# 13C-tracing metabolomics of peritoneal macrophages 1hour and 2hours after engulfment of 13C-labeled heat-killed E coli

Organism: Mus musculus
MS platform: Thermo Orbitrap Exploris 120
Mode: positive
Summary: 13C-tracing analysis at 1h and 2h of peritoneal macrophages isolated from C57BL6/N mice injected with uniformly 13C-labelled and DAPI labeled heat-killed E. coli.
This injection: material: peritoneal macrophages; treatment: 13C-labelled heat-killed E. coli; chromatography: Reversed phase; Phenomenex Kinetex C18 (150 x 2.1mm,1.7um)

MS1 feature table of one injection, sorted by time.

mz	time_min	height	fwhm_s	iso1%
368.425	3.11	7.9e5	43	-
531.408	3.11	2.4e5	7	-
491.374	3.11	1.6e5	3	51
175.098	3.11	1.5e5	4	-
202.109	3.11	1.1e5	9	-
507.138	3.11	1.0e5	6	-
129.066	3.11	1.4e5	4	-
99.056	3.12	1.0e6	4	-
126.103	3.12	8.3e5	2	7
110.071	3.12	6.7e5	4	-
112.087	3.12	5.7e5	2	-
101.071	3.12	5.1e5	4	-
140.082	3.12	3.1e5	4	-
99.092	3.12	1.9e5	2	-
95.061	3.12	1.5e5	2	-
131.082	3.12	1.3e5	4	-
125.107	3.12	1.0e5	2	-
107.061	3.12	9.5e4	4	-
774.594	3.12	8.8e4	2	52
469.361	3.12	8.1e4	3	67
370.277	3.14	1.1e6	3	20
730.568	3.14	1.3e5	2	53
510.356	3.14	1.2e5	11	29
780.555	3.14	1.1e5	19	49
407.436	3.15	5.0e5	6	-
686.542	3.15	1.8e5	2	42
457.287	3.15	1.4e5	2	34
479.269	3.15	1.2e5	2	-
102.128	3.16	1.4e6	4	-
408.439	3.16	1.4e5	6	-
429.373	3.16	8.3e4	5	35
642.515	3.17	2.5e5	2	31
628.195	3.19	5.3e5	2	47
598.489	3.19	2.9e5	2	42
633.151	3.19	1.3e5	2	45
441.334	3.20	1.3e5	3	32
623.453	3.20	9.4e4	2	60
554.463	3.21	3.1e5	2	33
175.098	3.21	9.3e4	4	-
172.115	3.22	4.2e5	2	9
471.105	3.22	1.6e5	2	20
601.440	3.22	9.6e4	2	71
90.977	3.22	8.5e5	6	-
510.437	3.22	2.7e5	2	27
586.434	3.22	9.9e4	3	62
515.392	3.23	1.1e5	2	-
126.103	3.24	5.1e5	2	-
471.366	3.24	1.3e5	2	35
579.426	3.24	1.0e5	2	62
466.410	3.24	2.4e5	2	29
138.103	3.24	1.8e5	2	-
564.421	3.24	1.1e5	2	69
422.384	3.25	1.9e5	2	23
175.098	3.25	1.3e5	2	-
202.109	3.25	1.0e5	2	-
427.339	3.25	1.4e5	2	32
557.413	3.25	1.1e5	2	63
610.185	3.26	1.3e6	12	-
612.181	3.26	4.2e5	12	41
542.408	3.26	1.0e5	3	54
383.313	3.27	9.7e4	4	-
102.128	3.27	1.3e6	2	-
371.358	3.27	1.4e5	10	-
378.358	3.27	1.2e5	2	27
535.400	3.27	1.1e5	2	47
99.055	3.28	7.8e5	2	-
611.185	3.28	6.3e5	12	-
284.295	3.29	1.5e6	2	19
793.558	3.29	1.4e5	28	-
513.387	3.29	1.0e5	2	64
520.395	3.29	9.2e4	3	56
175.098	3.29	1.5e5	3	-
814.536	3.29	1.1e5	30	-
202.109	3.29	1.0e5	2	-
452.519	3.30	1.2e5	6	-
489.265	3.30	1.0e5	2	33
114.128	3.30	1.0e5	91	-
310.310	3.31	1.3e6	2	20
491.374	3.31	1.4e5	2	33
498.382	3.32	8.9e4	3	57
385.178	3.32	4.1e5	10	-
515.329	3.33	8.8e4	2	-
386.182	3.33	8.6e4	10	-
453.166	3.34	1.1e5	6	26
111.020	3.35	1.6e6	10	-
155.129	3.35	3.0e5	6	-
152.118	3.35	2.2e5	7	-
202.109	3.35	1.4e5	1	-
200.093	3.35	9.9e4	2	-
541.121	3.36	2.9e5	6	-
196.156	3.36	1.3e5	7	-
142.134	3.36	1.1e5	4	-
675.423	3.36	8.2e4	3	50
792.396	3.36	3.5e5	2	44
670.468	3.36	2.4e5	3	49
797.351	3.36	2.0e5	2	54
540.159	3.37	2.6e5	6	26
99.055	3.37	1.6e6	2	3
87.092	3.37	9.6e5	2	-
131.082	3.37	1.6e5	3	-
